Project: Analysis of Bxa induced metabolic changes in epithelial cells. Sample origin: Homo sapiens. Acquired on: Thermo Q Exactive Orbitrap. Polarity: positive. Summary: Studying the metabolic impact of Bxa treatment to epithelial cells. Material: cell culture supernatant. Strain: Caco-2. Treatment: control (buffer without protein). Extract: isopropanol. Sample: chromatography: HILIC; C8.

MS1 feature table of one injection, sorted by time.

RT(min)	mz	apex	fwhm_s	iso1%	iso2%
5.36	318.191	2.2e4	29	-	-
5.36	708.512	3.8e4	31	-	-
5.36	80.948	2.0e4	19	-	-
5.37	441.330	3.7e4	11	54	-
5.38	491.374	2.8e4	3	55	-
5.39	516.173	1.8e4	7	-	-
5.39	223.988	4.7e4	55	-	-
5.39	480.335	2.3e4	3	48	-
5.39	742.619	2.1e4	5	39	-
5.40	515.170	7.7e4	8	-	-
5.40	697.654	2.2e4	6	37	-
5.42	696.650	4.8e4	6	-	-
5.42	205.062	3.4e4	3	-	-
5.43	245.074	3.0e4	11	-	-
5.44	668.619	9.7e4	6	50	13
5.44	201.984	4.5e4	8	-	-
5.45	714.588	1.9e4	6	-	-
5.45	205.062	5.0e4	4	-	-
5.45	183.086	3.0e4	9	-	-
5.46	204.087	6.8e4	7	-	-
5.46	123.100	2.4e4	45	-	-
5.46	312.130	1.1e5	5	-	-
5.46	426.159	3.1e4	7	-	-
5.47	527.403	8.2e4	3	58	-
5.47	334.112	3.0e4	5	-	-
5.47	283.011	1.5e5	14	-	-
5.47	640.588	7.8e4	6	49	-
5.47	470.351	2.5e4	12	-	-
5.47	278.032	2.2e4	11	-	-
5.47	285.012	1.8e4	14	-	-
5.48	274.979	2.6e4	12	-	-
5.48	278.009	2.0e4	11	-	-
5.49	207.072	8.4e4	17	-	-
5.49	394.274	1.9e4	2	-	-
5.49	155.054	3.7e4	4	-	-
5.49	188.094	2.0e4	11	-	-
5.50	248.064	1.0e5	4	-	-
5.50	387.148	5.0e4	11	-	-
5.50	221.042	3.2e4	15	-	-
5.51	454.184	6.4e4	3	32	-
5.51	612.556	1.9e4	5	39	-
5.52	204.087	8.6e4	3	-	-
5.52	112.050	3.7e4	4	-	-
5.53	189.094	1.8e5	16	-	-
5.53	272.982	1.0e5	15	-	-
5.53	222.097	5.7e4	10	-	-
5.53	205.073	3.7e4	10	-	-
5.53	274.983	2.1e4	12	-	-
5.53	205.074	4.7e4	15	-	-
5.53	513.387	2.6e4	4	74	-
5.53	463.343	2.6e4	11	56	-
5.53	680.547	1.8e4	4	41	-
5.54	380.165	8.4e4	3	24	-
5.54	492.364	1.8e4	4	-	-
5.54	186.076	3.9e4	9	-	-
5.54	327.201	2.2e4	7	-	-
5.55	204.087	8.2e4	3	-	-
5.55	260.053	1.9e4	8	-	-
5.55	344.228	1.3e5	7	16	-
5.55	267.155	4.4e4	6	-	-
5.55	750.543	2.2e4	4	45	-
5.55	752.559	1.8e4	4	57	-
5.56	652.515	4.6e4	4	43	-
5.56	748.528	1.9e4	3	35	-
5.57	420.200	7.0e4	3	29	-
5.57	502.348	1.9e4	4	58	-
5.58	724.528	3.0e4	3	45	-
5.58	213.960	1.9e4	35	-	-
5.59	768.554	3.8e4	3	51	-
5.59	155.081	2.2e4	5	-	-
5.59	394.180	4.2e4	3	34	-
5.61	136.062	9.3e4	5	-	-
5.61	238.059	3.8e4	5	-	-
5.61	404.164	3.1e4	4	-	-
5.61	353.936	2.5e4	9	-	-
5.61	280.044	2.2e4	4	-	-
5.61	421.181	1.8e4	3	-	-
5.61	205.063	3.1e4	5	-	-
5.62	549.416	7.9e4	3	64	-
5.62	344.316	2.1e4	12	-	-
5.63	159.969	8.1e4	32	-	-
5.63	314.306	3.3e4	19	-	-
5.63	346.180	2.9e4	3	27	-
5.63	139.963	2.4e4	32	-	-
5.63	348.326	2.0e4	5	31	-
5.65	113.964	1.3e5	10	-	-
5.65	184.985	4.5e4	13	-	-
5.65	287.889	4.3e4	3	-	-
5.65	139.988	2.8e4	28	-	-
5.65	97.969	2.3e4	10	-	-
5.65	140.962	1.8e4	23	-	-
5.65	402.243	1.6e5	3	30	7
5.65	242.284	8.4e4	4	17	-
5.65	205.063	2.9e4	7	-	-
5.65	205.063	2.4e4	8	-	-
5.66	368.259	1.1e5	3	26	-
5.66	464.129	1.8e5	9	-	-
5.66	486.111	3.1e4	7	-	-
5.66	614.500	2.0e4	5	-	-
5.67	295.094	1.1e5	9	18	-
5.67	163.133	8.9e4	25	-	-
5.67	316.285	6.2e4	13	19	-
5.68	277.090	1.1e5	6	-	-
5.68	286.274	7.9e4	20	-	-
5.68	250.178	4.4e4	11	17	-
5.68	600.484	4.2e4	4	43	-
5.68	465.133	3.8e4	7	-	-
5.68	356.093	3.2e4	6	-	-
5.68	351.069	2.1e4	7	-	-
5.68	413.142	1.8e4	9	-	-
5.69	386.215	1.6e5	3	26	4
5.69	535.401	2.8e4	3	59	-
5.69	267.098	1.9e4	9	-	-
5.70	586.468	3.5e4	4	35	-
5.70	192.052	2.2e4	9	-	-
5.70	344.353	1.8e4	14	-	-
5.71	272.295	1.2e5	12	18	-
5.71	332.331	3.8e4	5	30	-
5.71	496.067	2.8e4	8	-	-
5.71	420.348	2.9e4	6	30	-
5.71	260.165	2.1e4	5	-	-
5.73	572.453	4.3e4	5	39	-
5.73	289.080	2.8e4	9	-	-
5.73	266.173	3.0e4	21	-	-
5.74	334.311	4.2e4	4	20	-
5.74	366.049	2.5e4	9	-	-
5.75	392.316	7.1e4	7	26	-
5.76	571.430	5.5e4	3	72	-
5.76	245.267	3.9e4	14	-	-
5.76	302.124	2.4e4	12	-	-
5.76	558.437	2.3e4	5	-	-
5.77	344.122	3.7e4	5	-	-
5.77	304.300	2.9e4	4	28	-
5.77	394.299	2.3e4	9	-	-
5.77	131.053	6.1e4	13	-	-
5.77	404.172	2.2e4	3	26	-
5.77	288.276	1.9e4	11	-	-
5.78	354.243	5.0e4	3	22	-
5.78	288.280	4.7e4	5	-	-
5.79	322.140	2.1e4	5	-	-
5.79	426.082	2.1e4	14	-	-
5.79	138.091	1.9e4	5	-	-
5.81	84.044	1.3e5	11	-	-
5.82	392.184	1.8e4	2	-	-
5.82	286.311	1.8e4	5	-	-
5.83	368.426	8.0e4	3	18	-
5.83	366.267	6.3e4	11	20	-
5.83	113.964	1.6e5	1	-	-
5.83	271.001	1.4e5	7	8	-
5.83	260.973	1.1e5	9	-	-
5.83	159.969	8.2e4	2	-	-
5.83	203.053	7.7e4	18	-	-
5.83	89.507	6.7e4	2	-	-
5.83	313.012	6.6e4	6	-	-
5.83	287.889	6.0e4	1	-	-
5.83	184.986	5.1e4	4	-	-
5.83	139.988	3.9e4	4	-	-
5.83	334.994	3.4e4	11	-	-
5.83	139.963	3.0e4	2	-	-
5.83	262.970	3.0e4	7	-	-
5.83	154.990	2.3e4	3	-	-
5.83	227.979	2.2e4	3	-	-
5.83	97.969	2.1e4	4	-	-
5.83	495.974	1.9e4	5	-	-
5.83	370.926	1.8e4	3	-	-
5.83	292.263	1.8e4	4	-	-
5.84	280.091	1.2e5	4	12	-
5.85	515.210	3.4e4	3	-	-
5.85	72.073	1.9e4	14	-	-
5.86	288.297	6.2e4	5	-	-
5.86	316.332	2.6e4	8	-	-
5.86	158.027	9.6e4	3	-	-
5.86	260.165	3.0e4	6	-	-
5.87	388.255	8.3e4	6	16	-
5.87	494.812	3.6e4	4	-	-
5.89	280.191	7.5e4	13	18	-
5.89	271.019	2.3e4	4	-	-
5.89	236.165	1.7e5	3	12	-
5.89	593.443	5.7e4	3	60	-
5.89	269.021	4.7e4	4	-	-
5.89	278.175	2.0e4	22	-	-
5.90	360.196	7.9e4	3	26	-
5.90	258.279	6.9e4	4	19	-
5.90	540.317	6.7e4	4	30	-
5.90	481.176	3.4e4	9	-	-
5.90	375.918	2.4e4	11	-	-
5.90	72.072	2.2e4	14	-	-
5.90	360.348	3.1e4	14	29	-
5.91	124.087	1.0e5	22	-	-
5.91	304.285	6.7e4	20	-	-
5.91	225.160	4.0e4	13	14	-
5.91	388.158	3.2e4	5	26	-
5.92	287.889	2.6e4	3	-	-
5.93	170.092	6.7e4	3	-	-
5.93	298.347	8.8e4	3	21	-
5.93	121.966	8.2e4	3	-	-
5.93	246.095	6.9e4	6	-	-
5.94	272.295	9.6e4	5	-	-
5.94	214.253	6.8e4	1	-	-
5.94	200.237	2.9e4	4	-	-
